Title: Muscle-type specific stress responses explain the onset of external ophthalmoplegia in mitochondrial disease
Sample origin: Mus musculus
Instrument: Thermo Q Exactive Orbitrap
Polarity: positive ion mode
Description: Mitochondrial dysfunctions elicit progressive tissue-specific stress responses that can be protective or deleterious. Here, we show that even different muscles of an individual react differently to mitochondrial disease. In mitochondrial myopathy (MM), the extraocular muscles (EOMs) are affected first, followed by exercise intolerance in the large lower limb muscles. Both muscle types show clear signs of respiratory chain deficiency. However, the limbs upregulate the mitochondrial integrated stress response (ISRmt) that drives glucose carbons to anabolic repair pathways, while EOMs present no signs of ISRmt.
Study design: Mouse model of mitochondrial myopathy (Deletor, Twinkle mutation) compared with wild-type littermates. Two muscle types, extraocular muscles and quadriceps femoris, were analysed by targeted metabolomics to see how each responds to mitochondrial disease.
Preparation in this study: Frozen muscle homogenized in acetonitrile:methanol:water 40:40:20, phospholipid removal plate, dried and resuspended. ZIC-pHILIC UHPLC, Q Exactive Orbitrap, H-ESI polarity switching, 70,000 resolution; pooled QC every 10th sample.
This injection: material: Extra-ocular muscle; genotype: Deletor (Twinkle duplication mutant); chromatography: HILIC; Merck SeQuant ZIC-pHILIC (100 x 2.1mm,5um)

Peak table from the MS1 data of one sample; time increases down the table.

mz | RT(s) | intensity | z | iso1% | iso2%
162.076 | 261 | 5.4e5 | - | - | -
200.164 | 261 | 4.4e5 | - | - | -
172.097 | 261 | 3.2e5 | - | - | -
117.066 | 261 | 3.0e5 | - | - | -
178.107 | 261 | 2.9e5 | - | - | -
228.196 | 261 | 2.3e5 | - | - | -
200.128 | 261 | 2.3e5 | - | - | -
111.055 | 261 | 1.9e5 | - | - | -
169.122 | 261 | 1.6e5 | - | - | -
185.117 | 261 | 1.5e5 | - | - | -
244.191 | 261 | 9.6e4 | - | - | -
74.060 | 262 | 7.7e5 | - | - | -
142.086 | 262 | 4.5e5 | - | - | -
249.144 | 262 | 2.9e5 | - | - | -
193.134 | 262 | 2.9e5 | - | - | -
222.170 | 262 | 2.2e5 | - | - | -
252.109 | 262 | 1.9e5 | - | - | -
195.077 | 262 | 1.0e5 | - | - | -
333.334 | 263 | 3.3e5 | - | - | -
217.118 | 263 | 1.6e5 | - | - | -
118.082 | 263 | 1.2e5 | - | - | -
283.140 | 263 | 1.0e5 | - | - | -
296.170 | 263 | 9.9e4 | - | - | -
186.076 | 263 | 9.2e4 | - | - | -
404.187 | 263 | 7.8e4 | - | - | -
244.154 | 264 | 3.6e5 | - | - | -
145.050 | 264 | 3.2e5 | - | - | -
714.468 | 264 | 2.5e5 | - | - | -
220.105 | 264 | 2.1e5 | - | - | -
403.237 | 264 | 1.5e5 | - | - | -
271.319 | 264 | 9.3e4 | - | - | -
202.123 | 266 | 1.9e5 | - | - | -
181.053 | 266 | 1.6e5 | - | - | -
62.060 | 266 | 1.3e5 | - | - | -
82.053 | 267 | 1.3e6 | - | - | -
75.055 | 267 | 5.6e5 | - | - | -
274.187 | 267 | 1.8e5 | - | - | -
155.107 | 267 | 1.2e5 | - | - | -
138.128 | 268 | 1.6e6 | - | - | -
171.149 | 268 | 4.7e5 | - | - | -
245.150 | 268 | 9.9e4 | - | - | -
246.134 | 268 | 8.2e4 | - | - | -
214.155 | 269 | 4.1e5 | - | - | -
311.127 | 269 | 2.0e5 | - | - | -
152.071 | 269 | 1.5e5 | - | - | -
136.076 | 269 | 1.2e5 | - | - | -
260.072 | 269 | 9.6e4 | - | - | -
92.016 | 269 | 9.0e4 | - | - | -
339.345 | 269 | 8.8e4 | - | - | -
220.109 | 270 | 4.6e5 | - | - | -
158.154 | 270 | 4.4e5 | - | - | -
130.123 | 270 | 4.3e5 | - | - | -
158.081 | 270 | 4.3e5 | - | - | -
266.139 | 270 | 2.5e5 | - | - | -
196.064 | 270 | 1.6e5 | - | - | -
118.083 | 270 | 1.3e5 | - | - | -
102.055 | 270 | 1.3e5 | - | - | -
175.108 | 270 | 1.3e5 | - | - | -
284.162 | 270 | 1.1e5 | - | - | -
211.119 | 270 | 1.1e5 | - | - | -
113.071 | 270 | 1.1e5 | - | - | -
115.070 | 270 | 8.2e4 | - | - | -
115.075 | 270 | 8.0e4 | - | - | -
253.118 | 270 | 7.8e4 | - | - | -
320.243 | 271 | 4.7e5 | 1 | 16 | -
323.181 | 271 | 3.9e5 | - | - | -
204.187 | 271 | 1.7e5 | - | - | -
253.165 | 271 | 1.1e5 | - | - | -
184.097 | 273 | 2.0e6 | 1 | 10 | -
258.074 | 273 | 9.1e5 | - | - | -
198.185 | 273 | 2.7e5 | - | - | -
181.064 | 273 | 9.8e4 | - | - | -
85.028 | 273 | 9.7e4 | - | - | -
332.185 | 273 | 8.6e4 | - | - | -
134.027 | 274 | 1.4e6 | 1 | 5 | -
160.133 | 274 | 5.8e5 | - | - | -
338.342 | 274 | 3.5e5 | - | - | -
183.102 | 274 | 3.0e5 | - | - | -
137.081 | 274 | 1.5e5 | - | - | -
98.024 | 274 | 1.4e5 | - | - | -
284.331 | 274 | 1.2e5 | - | - | -
204.087 | 274 | 1.1e5 | - | - | -
59.049 | 274 | 8.8e4 | - | - | -
221.153 | 274 | 8.0e4 | - | - | -
461.210 | 275 | 3.0e5 | 1 | 21 | -
230.175 | 275 | 9.2e4 | - | - | -
74.071 | 275 | 8.9e4 | - | - | -
191.048 | 275 | 8.1e4 | - | - | -
179.074 | 276 | 1.4e5 | - | - | -
246.114 | 276 | 1.3e5 | - | - | -
91.054 | 276 | 1.3e5 | - | - | -
259.077 | 276 | 1.2e5 | - | - | -
334.186 | 276 | 8.1e4 | - | - | -
220.127 | 277 | 3.3e5 | - | - | -
221.116 | 277 | 2.7e5 | - | - | -
71.049 | 277 | 9.3e4 | - | - | -
182.048 | 278 | 2.4e5 | - | - | -
236.113 | 278 | 1.8e5 | - | - | -
88.022 | 278 | 1.1e5 | - | - | -
220.031 | 278 | 8.5e4 | - | - | -
